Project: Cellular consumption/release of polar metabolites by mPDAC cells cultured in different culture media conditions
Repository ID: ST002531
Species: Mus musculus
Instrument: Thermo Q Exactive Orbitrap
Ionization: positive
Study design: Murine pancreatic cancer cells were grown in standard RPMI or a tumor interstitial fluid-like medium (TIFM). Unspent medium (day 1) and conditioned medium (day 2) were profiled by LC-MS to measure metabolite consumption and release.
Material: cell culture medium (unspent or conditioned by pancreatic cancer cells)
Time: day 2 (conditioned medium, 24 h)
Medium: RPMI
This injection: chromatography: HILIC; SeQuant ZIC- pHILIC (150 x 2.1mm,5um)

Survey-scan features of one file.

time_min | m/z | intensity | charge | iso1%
2.06 | 651.538 | 1.7e6 | - | -
2.06 | 279.160 | 9.7e5 | - | -
2.07 | 76.285 | 3.3e6 | - | -
2.07 | 313.274 | 1.3e6 | - | -
2.07 | 374.308 | 1.3e6 | - | -
2.07 | 375.311 | 9.1e5 | - | -
2.07 | 731.620 | 6.9e5 | - | -
2.09 | 658.543 | 3.4e6 | 1 | 42
2.09 | 387.181 | 1.5e6 | - | -
2.11 | 657.547 | 7.8e5 | - | -
2.15 | 524.373 | 1.1e6 | 1 | 39
2.17 | 496.341 | 2.1e6 | 1 | 29
2.19 | 546.428 | 8.1e5 | - | -
2.23 | 452.285 | 2.1e6 | 1 | 29
2.23 | 544.413 | 9.1e5 | - | -
2.25 | 251.128 | 7.2e5 | - | -
2.33 | 432.281 | 9.4e5 | 1 | 18
2.35 | 388.255 | 1.4e6 | 1 | 20
2.37 | 410.327 | 1.5e6 | 1 | 34
2.37 | 343.296 | 7.1e5 | 1 | 22
2.39 | 226.181 | 7.3e5 | 1 | 16
2.41 | 344.229 | 1.9e6 | 1 | 19
2.41 | 244.191 | 1.1e6 | - | -
2.47 | 300.202 | 3.0e6 | 1 | 12
2.47 | 283.176 | 7.6e5 | 1 | 15
2.49 | 192.160 | 3.2e7 | 1 | 10
2.49 | 230.176 | 7.7e5 | - | -
2.51 | 256.176 | 3.9e6 | 1 | 12
2.51 | 239.149 | 3.2e6 | 1 | 9
2.51 | 174.149 | 1.3e6 | 1 | 10
2.51 | 299.150 | 1.1e6 | 1 | 19
2.51 | 216.160 | 9.0e5 | - | -
2.51 | 261.122 | 8.3e5 | 1 | 12
2.51 | 316.176 | 7.6e5 | 1 | 16
2.53 | 239.140 | 4.5e6 | 1 | 14
2.53 | 256.166 | 1.2e6 | 1 | 14
2.53 | 105.043 | 1.0e6 | - | -
2.55 | 195.123 | 2.4e6 | 1 | 8
2.55 | 212.150 | 1.3e6 | 1 | 9
2.57 | 353.267 | 1.4e6 | 1 | 21
2.63 | 212.096 | 1.1e7 | 1 | 7
2.63 | 104.071 | 6.6e6 | - | -
2.63 | 202.181 | 1.8e6 | 1 | 13
2.63 | 194.085 | 7.1e5 | - | -
2.65 | 190.108 | 2.4e6 | - | -
2.65 | 336.361 | 1.4e6 | - | -
2.69 | 104.071 | 6.9e6 | - | -
2.75 | 198.053 | 1.6e6 | 1 | 5
2.75 | 222.053 | 1.3e6 | 1 | 8
2.75 | 181.026 | 8.7e5 | 1 | 7
2.77 | 124.087 | 7.6e5 | - | -
2.87 | 104.071 | 6.2e6 | - | -
2.89 | 309.134 | 6.9e6 | - | -
3.07 | 123.056 | 1.2e6 | - | -
3.37 | 129.076 | 9.4e6 | - | -
3.42 | 207.125 | 7.5e5 | 1 | 11
3.48 | 284.332 | 6.9e5 | - | -
3.50 | 202.181 | 6.8e6 | 1 | 12
3.50 | 239.140 | 5.9e6 | 1 | 12
3.50 | 124.087 | 3.6e6 | 1 | 5
3.50 | 190.128 | 1.5e6 | - | -
3.50 | 256.166 | 1.4e6 | 1 | 13
3.50 | 141.079 | 9.3e5 | - | -
3.50 | 216.160 | 9.0e5 | - | -
3.50 | 188.121 | 8.9e5 | 1 | 18
3.50 | 169.134 | 8.5e5 | - | -
3.52 | 129.076 | 2.5e8 | - | -
3.52 | 123.056 | 1.5e8 | 1 | 6
3.52 | 309.134 | 2.9e7 | - | -
3.52 | 163.118 | 1.1e7 | 1 | 2
3.52 | 128.072 | 8.9e6 | - | -
3.52 | 131.091 | 5.8e6 | - | -
3.52 | 149.102 | 2.5e6 | - | -
3.52 | 170.102 | 2.2e6 | - | -
3.52 | 308.131 | 2.1e6 | - | -
3.52 | 202.144 | 1.9e6 | 1 | 11
3.52 | 164.082 | 1.3e6 | - | -
3.52 | 184.134 | 1.2e6 | - | -
3.52 | 311.130 | 1.2e6 | - | -
3.52 | 113.071 | 1.1e6 | - | -
3.52 | 124.053 | 1.0e6 | - | -
3.54 | 171.150 | 3.9e6 | 1 | 10
3.54 | 83.061 | 1.7e6 | 1 | 6
3.54 | 235.120 | 1.6e6 | 1 | 10
3.54 | 130.073 | 1.4e6 | - | -
3.54 | 125.071 | 8.4e5 | - | -
3.56 | 167.093 | 2.4e6 | 1 | 11
3.57 | 118.087 | 3.6e6 | - | -
3.59 | 196.071 | 2.5e6 | 1 | 5
3.59 | 190.050 | 1.1e6 | 1 | 12
3.65 | 144.983 | 7.8e6 | 1 | 4
3.68 | 175.109 | 1.2e6 | - | -
3.70 | 104.071 | 5.2e6 | - | -
3.72 | 355.064 | 2.5e6 | 1 | 20
3.78 | 188.129 | 5.1e6 | 1 | 9
3.78 | 170.118 | 2.7e6 | 1 | 9
3.78 | 166.072 | 1.0e6 | 1 | 3
3.98 | 104.071 | 6.3e6 | - | -
4.10 | 170.082 | 1.2e8 | 1 | 9
4.10 | 152.071 | 1.3e7 | 1 | 8
4.10 | 134.060 | 2.1e6 | - | -
4.10 | 150.113 | 1.7e6 | 1 | 6
4.10 | 274.056 | 1.3e6 | 1 | 9
4.10 | 196.078 | 1.3e6 | 1 | 9
4.16 | 139.051 | 3.8e6 | 1 | 7
4.24 | 168.066 | 1.3e6 | 1 | 8
4.32 | 104.071 | 5.7e6 | - | -
4.32 | 74.097 | 8.5e5 | - | -
4.44 | 232.119 | 2.7e6 | 1 | 10
4.50 | 146.064 | 1.1e6 | - | -
4.52 | 283.123 | 1.9e7 | 1 | 0
4.52 | 282.120 | 1.5e6 | - | -
4.60 | 174.113 | 2.0e6 | 1 | 8
4.60 | 156.102 | 8.6e5 | 1 | 8
4.68 | 74.097 | 8.8e5 | - | -
4.76 | 294.155 | 1.2e6 | 1 | 12
4.82 | 115.087 | 2.1e6 | 1 | 5
4.82 | 325.129 | 2.0e6 | - | -
4.82 | 120.104 | 1.3e6 | - | -
4.88 | 141.079 | 1.8e7 | - | -
5.05 | 181.109 | 1.6e6 | - | -
5.11 | 88.076 | 1.6e6 | 1 | 3
5.13 | 117.085 | 8.1e7 | 1 | 3
5.15 | 114.067 | 6.8e6 | 1 | 5
5.15 | 166.073 | 7.7e5 | 1 | 9
5.15 | 118.082 | 7.6e5 | 1 | 6
5.17 | 233.163 | 3.1e6 | 1 | 8
5.17 | 149.102 | 1.4e6 | - | -
5.19 | 220.118 | 8.4e6 | 1 | 8
5.19 | 229.149 | 3.6e6 | - | -
5.23 | 310.129 | 1.5e6 | 1 | 17
5.25 | 328.140 | 7.7e6 | 1 | 16
5.25 | 81.045 | 1.2e6 | - | -
5.37 | 245.096 | 3.5e6 | 1 | 11
5.43 | 104.071 | 6.5e6 | - | -
5.43 | 410.175 | 7.3e5 | - | -
5.45 | 166.087 | 1.3e8 | 1 | 9
5.45 | 207.113 | 2.4e6 | 1 | 14
5.45 | 175.117 | 1.7e6 | - | -
5.47 | 120.081 | 1.1e7 | 1 | 8
5.49 | 166.094 | 9.1e5 | - | -
5.59 | 182.103 | 8.1e5 | - | -
5.67 | 104.071 | 6.6e6 | - | -
5.73 | 276.145 | 8.9e6 | - | -
5.73 | 150.086 | 1.7e6 | - | -
5.79 | 277.148 | 1.1e6 | 1 | 13
5.81 | 294.155 | 4.4e7 | 1 | 13
5.81 | 345.088 | 5.5e6 | 1 | 22
5.89 | 228.098 | 3.8e6 | 1 | 10
5.89 | 164.045 | 2.7e6 | - | -
5.89 | 245.127 | 9.9e5 | - | -
5.91 | 112.051 | 1.3e6 | 1 | 5
5.93 | 142.063 | 3.9e7 | - | -
5.93 | 137.046 | 5.9e6 | 1 | 5
5.93 | 205.072 | 7.1e5 | - | -
5.97 | 130.159 | 4.1e6 | 1 | 8
5.99 | 86.097 | 4.4e6 | - | -
6.01 | 268.141 | 7.4e5 | 1 | 14
6.03 | 273.158 | 4.5e6 | 1 | 8
6.03 | 121.072 | 1.5e6 | - | -
6.10 | 83.061 | 1.5e6 | - | -
6.10 | 132.116 | 1.0e6 | - | -
6.12 | 370.234 | 2.5e6 | - | -
6.12 | 132.095 | 1.7e6 | - | -
6.12 | 132.110 | 1.3e6 | - | -
6.14 | 173.129 | 8.3e6 | 1 | 9
6.14 | 219.126 | 2.6e6 | - | -
6.14 | 209.093 | 9.1e5 | - | -
6.14 | 469.437 | 7.7e5 | 1 | 25
6.16 | 132.102 | 5.6e8 | 1 | 7
6.16 | 86.097 | 2.0e7 | 1 | 5
6.16 | 114.055 | 1.9e6 | - | -
6.16 | 133.100 | 1.8e6 | - | -
6.18 | 138.122 | 2.5e6 | - | -
6.20 | 343.190 | 1.1e6 | 1 | 15
6.22 | 132.098 | 3.7e6 | - | -
6.26 | 259.104 | 1.9e6 | 1 | 11
6.26 | 268.134 | 7.2e5 | - | -
6.32 | 172.054 | 7.2e5 | - | -
6.42 | 204.124 | 3.9e6 | 1 | 9
6.48 | 167.093 | 1.0e7 | - | -
6.48 | 116.064 | 1.1e6 | - | -
6.50 | 185.165 | 1.8e6 | - | -
6.50 | 127.073 | 8.6e5 | - | -
6.54 | 86.097 | 2.8e7 | - | -
6.56 | 132.098 | 3.7e6 | - | -
6.56 | 132.115 | 8.9e5 | - | -
6.58 | 168.097 | 5.0e6 | 1 | 3
6.58 | 83.061 | 1.7e6 | 1 | 6
6.60 | 132.102 | 6.6e8 | 1 | 7
6.60 | 212.096 | 4.8e7 | 1 | 6
6.60 | 171.113 | 8.3e6 | 1 | 9
6.60 | 173.129 | 8.3e6 | 1 | 9
6.60 | 312.112 | 6.4e6 | - | -
6.60 | 138.122 | 3.1e6 | - | -
6.60 | 370.234 | 2.4e6 | 1 | 21
6.60 | 133.100 | 2.1e6 | 1 | 12
6.60 | 343.190 | 1.8e6 | - | -
6.60 | 87.100 | 1.4e6 | - | -
6.62 | 194.085 | 2.6e6 | 1 | 14
6.62 | 276.196 | 1.7e6 | - | -
6.62 | 81.045 | 1.3e6 | - | -
6.62 | 354.337 | 9.4e5 | - | -
6.62 | 141.040 | 9.0e5 | - | -
6.62 | 469.437 | 8.4e5 | 1 | 29
6.62 | 141.114 | 7.8e5 | - | -
6.64 | 404.171 | 2.0e6 | - | -
6.64 | 132.109 | 1.7e6 | - | -
6.66 | 141.034 | 1.9e7 | 1 | 5
6.66 | 294.101 | 1.1e6 | - | -
6.66 | 132.117 | 9.9e5 | - | -
6.68 | 118.087 | 1.4e7 | 1 | 5
6.68 | 269.089 | 9.0e5 | - | -
6.70 | 295.059 | 3.2e6 | - | -
6.70 | 137.046 | 1.4e6 | - | -
6.70 | 141.040 | 9.1e5 | - | -
6.72 | 336.085 | 1.0e6 | - | -
6.74 | 273.077 | 1.1e7 | 1 | 12
6.76 | 133.032 | 1.3e7 | - | -
6.76 | 313.115 | 7.0e5 | - | -
6.82 | 133.072 | 3.7e6 | - | -
6.82 | 155.054 | 2.4e6 | 1 | 5
6.82 | 150.052 | 1.0e6 | - | -
6.84 | 104.053 | 1.4e6 | - | -
6.88 | 155.075 | 2.1e6 | - | -
6.90 | 150.059 | 1.7e8 | 1 | 6
6.90 | 133.032 | 2.4e7 | 1 | 4
6.92 | 104.053 | 1.5e6 | - | -
6.92 | 151.058 | 9.2e5 | - | -
6.96 | 205.098 | 1.9e7 | 1 | 12
6.96 | 188.071 | 1.3e7 | 1 | 11
6.96 | 150.054 | 1.2e6 | - | -
7.00 | 104.071 | 1.0e7 | - | -
7.05 | 130.050 | 8.8e6 | - | -
7.15 | 130.050 | 1.2e7 | - | -
7.15 | 135.067 | 2.1e6 | - | -
7.19 | 193.119 | 1.9e6 | 1 | 4
7.19 | 171.077 | 1.8e6 | 1 | 8
7.21 | 280.140 | 3.1e7 | 1 | 11
7.21 | 104.071 | 1.3e7 | - | -
7.21 | 234.078 | 1.2e6 | 1 | 10
7.23 | 262.129 | 8.2e6 | 1 | 11
7.25 | 367.151 | 2.5e6 | 1 | 15
7.31 | 104.071 | 1.2e7 | - | -
7.33 | 165.097 | 1.1e7 | - | -
7.33 | 147.086 | 3.9e6 | - | -
7.33 | 278.124 | 3.2e6 | - | -
7.37 | 189.087 | 9.2e5 | - | -
7.41 | 344.135 | 1.2e6 | 1 | 15
7.43 | 104.071 | 1.3e7 | - | -
7.45 | 139.051 | 1.6e7 | 1 | 6
7.45 | 190.108 | 5.4e6 | - | -
7.47 | 157.074 | 9.1e5 | - | -
7.51 | 227.087 | 7.1e5 | - | -
7.53 | 163.081 | 2.2e6 | - | -
7.55 | 130.087 | 1.3e8 | - | -
7.55 | 72.081 | 1.2e7 | - | -
7.57 | 212.096 | 4.5e7 | 1 | 7
7.57 | 265.159 | 4.7e6 | - | -
7.57 | 261.091 | 1.2e6 | 1 | 10
7.57 | 263.153 | 9.0e5 | - | -
7.59 | 194.085 | 2.1e6 | 1 | 9
7.59 | 329.175 | 1.5e6 | - | -
7.59 | 118.078 | 1.4e6 | - | -
7.61 | 118.082 | 4.4e6 | - | -
7.61 | 118.079 | 2.1e6 | - | -
7.63 | 130.087 | 1.7e8 | 1 | 6
7.63 | 136.107 | 1.4e6 | - | -
7.63 | 84.081 | 9.9e5 | - | -
7.65 | 118.103 | 1.3e6 | - | -
7.65 | 118.071 | 9.5e5 | - | -
7.67 | 119.090 | 7.2e7 | 1 | 7
7.67 | 159.113 | 1.8e7 | 1 | 8
7.67 | 123.103 | 4.0e6 | - | -
7.67 | 159.533 | 7.7e5 | - | -
7.69 | 118.087 | 1.3e9 | 1 | 0
7.71 | 72.081 | 6.6e7 | 1 | 4
7.71 | 119.084 | 3.9e6 | - | -
7.71 | 356.219 | 2.1e6 | 1 | 23
7.73 | 300.106 | 8.7e5 | - | -
7.75 | 118.089 | 1.6e7 | 1 | 5
7.75 | 118.092 | 8.3e6 | 1 | 10
7.75 | 251.119 | 5.5e6 | - | -
7.75 | 118.100 | 2.9e6 | - | -
7.79 | 278.124 | 1.2e8 | 1 | 11
7.81 | 260.114 | 1.7e7 | 1 | 11
7.81 | 121.088 | 6.6e6 | - | -
7.83 | 214.091 | 1.7e6 | - | -
7.85 | 70.065 | 1.7e6 | - | -
7.89 | 88.076 | 1.5e6 | - | -
7.89 | 74.079 | 1.3e6 | - | -
7.93 | 116.066 | 3.1e6 | - | -
7.93 | 116.064 | 1.7e6 | - | -
7.95 | 121.082 | 1.1e6 | - | -
7.97 | 116.074 | 1.0e7 | 1 | 7
7.97 | 183.116 | 7.7e6 | - | -
7.97 | 116.076 | 5.3e6 | 1 | 13
7.97 | 121.084 | 1.4e6 | - | -
8.01 | 116.071 | 7.7e8 | 1 | 0
8.01 | 121.088 | 2.6e8 | 1 | 0
8.01 | 117.074 | 4.4e7 | 1 | 2
8.01 | 120.084 | 7.4e6 | - | -
8.01 | 327.159 | 1.8e6 | 1 | 13
8.03 | 70.065 | 1.6e7 | 1 | 4
8.03 | 231.135 | 7.5e6 | 1 | 13
8.03 | 157.098 | 4.9e6 | 1 | 11
8.03 | 236.151 | 4.3e6 | 1 | 6
8.03 | 74.079 | 4.0e6 | - | -
8.05 | 116.083 | 2.3e6 | - | -
8.05 | 121.083 | 2.0e6 | - | -
8.05 | 116.060 | 1.7e6 | - | -
8.05 | 162.114 | 1.6e6 | - | -
8.05 | 116.086 | 1.1e6 | - | -
8.05 | 241.168 | 7.1e5 | - | -
8.05 | 121.101 | 7.0e5 | - | -
8.07 | 116.067 | 3.3e6 | - | -
8.07 | 116.087 | 9.1e5 | - | -
8.11 | 122.081 | 1.2e7 | 1 | 5
8.13 | 438.228 | 1.5e6 | - | -
8.13 | 197.151 | 1.3e6 | - | -
8.15 | 104.071 | 1.1e7 | - | -
8.15 | 509.222 | 9.4e5 | - | -
8.15 | 116.083 | 9.2e5 | - | -
8.15 | 449.120 | 8.0e5 | - | -
8.16 | 323.164 | 2.2e6 | - | -
8.16 | 158.093 | 2.0e6 | - | -
8.16 | 510.218 | 1.9e6 | - | -
8.16 | 339.195 | 1.7e6 | - | -
8.18 | 345.146 | 1.9e7 | 1 | 1
8.18 | 340.191 | 7.2e6 | - | -
8.18 | 344.150 | 3.9e6 | - | -
8.18 | 105.043 | 2.2e6 | 1 | 6
8.18 | 155.093 | 1.2e6 | - | -
8.18 | 175.120 | 1.2e6 | - | -
8.18 | 504.239 | 1.1e6 | - | -
8.18 | 361.120 | 9.2e5 | - | -
8.18 | 139.098 | 7.8e5 | - | -
8.22 | 182.082 | 5.1e7 | 1 | 9
8.22 | 180.075 | 3.2e7 | - | -
8.22 | 136.076 | 5.8e6 | 1 | 8
8.22 | 221.102 | 1.7e6 | - | -
8.22 | 284.049 | 1.6e6 | - | -
8.22 | 179.072 | 1.0e6 | - | -
8.22 | 147.044 | 1.0e6 | - | -
8.22 | 223.108 | 8.8e5 | 1 | 18
8.22 | 191.112 | 8.5e5 | - | -
8.24 | 234.078 | 3.9e6 | - | -
8.24 | 279.094 | 1.6e6 | - | -
8.24 | 123.044 | 9.0e5 | 1 | 8
8.26 | 165.055 | 4.9e6 | - | -
8.26 | 366.117 | 1.1e6 | - | -
8.28 | 344.135 | 8.8e6 | 1 | 10
8.30 | 326.124 | 9.8e5 | 1 | 22
8.34 | 104.071 | 1.5e7 | - | -
8.48 | 162.113 | 2.4e6 | 1 | 7
8.48 | 148.043 | 9.2e5 | 1 | 6
8.56 | 104.071 | 1.5e7 | 1 | 4
8.60 | 399.177 | 1.0e6 | - | -
8.68 | 328.107 | 1.5e6 | 1 | 13
8.70 | 171.071 | 1.8e7 | 1 | 0
8.70 | 166.054 | 8.1e6 | 1 | 5
8.70 | 274.093 | 1.2e6 | 1 | 12
8.70 | 154.044 | 1.1e6 | - | -
8.70 | 193.053 | 7.8e5 | - | -
8.70 | 254.163 | 6.9e5 | - | -
8.72 | 108.084 | 1.4e6 | - | -
8.72 | 314.085 | 1.1e6 | 1 | 14
8.76 | 106.087 | 7.4e5 | - | -
8.82 | 235.121 | 1.5e6 | - | -
8.84 | 104.071 | 1.3e7 | - | -
8.97 | 148.118 | 2.3e6 | - | -
9.05 | 282.119 | 2.6e6 | 1 | 13
9.15 | 713.068 | 1.6e6 | 1 | 10
9.15 | 711.070 | 1.3e6 | 1 | 11
9.15 | 709.073 | 6.9e5 | 1 | 10
9.20 | 180.108 | 2.3e6 | - | -
9.22 | 174.088 | 2.0e6 | - | -
9.24 | 294.119 | 5.0e6 | 1 | 11
9.24 | 276.108 | 1.1e6 | 1 | 12
9.26 | 137.083 | 1.4e7 | - | -
9.26 | 119.072 | 7.5e5 | - | -
9.28 | 148.118 | 1.7e7 | - | -
9.28 | 318.130 | 6.6e6 | 1 | 12
9.28 | 130.107 | 2.9e6 | - | -
9.32 | 110.072 | 2.2e6 | - | -
9.34 | 120.066 | 6.4e7 | 1 | 4
9.34 | 124.079 | 7.0e6 | - | -
9.34 | 190.108 | 3.1e6 | - | -
9.34 | 102.055 | 2.3e6 | - | -
9.34 | 156.070 | 1.6e6 | - | -
9.34 | 74.060 | 1.3e6 | - | -
9.38 | 161.094 | 3.2e6 | - | -
9.40 | 156.077 | 3.3e8 | 1 | 7
9.40 | 162.097 | 8.8e7 | - | -
9.40 | 163.094 | 8.6e5 | - | -
9.40 | 82.053 | 7.2e5 | - | -
9.42 | 157.074 | 2.9e6 | 1 | 6
9.42 | 115.088 | 2.0e6 | - | -
9.44 | 178.059 | 1.9e6 | - | -
9.44 | 156.085 | 1.9e6 | - | -
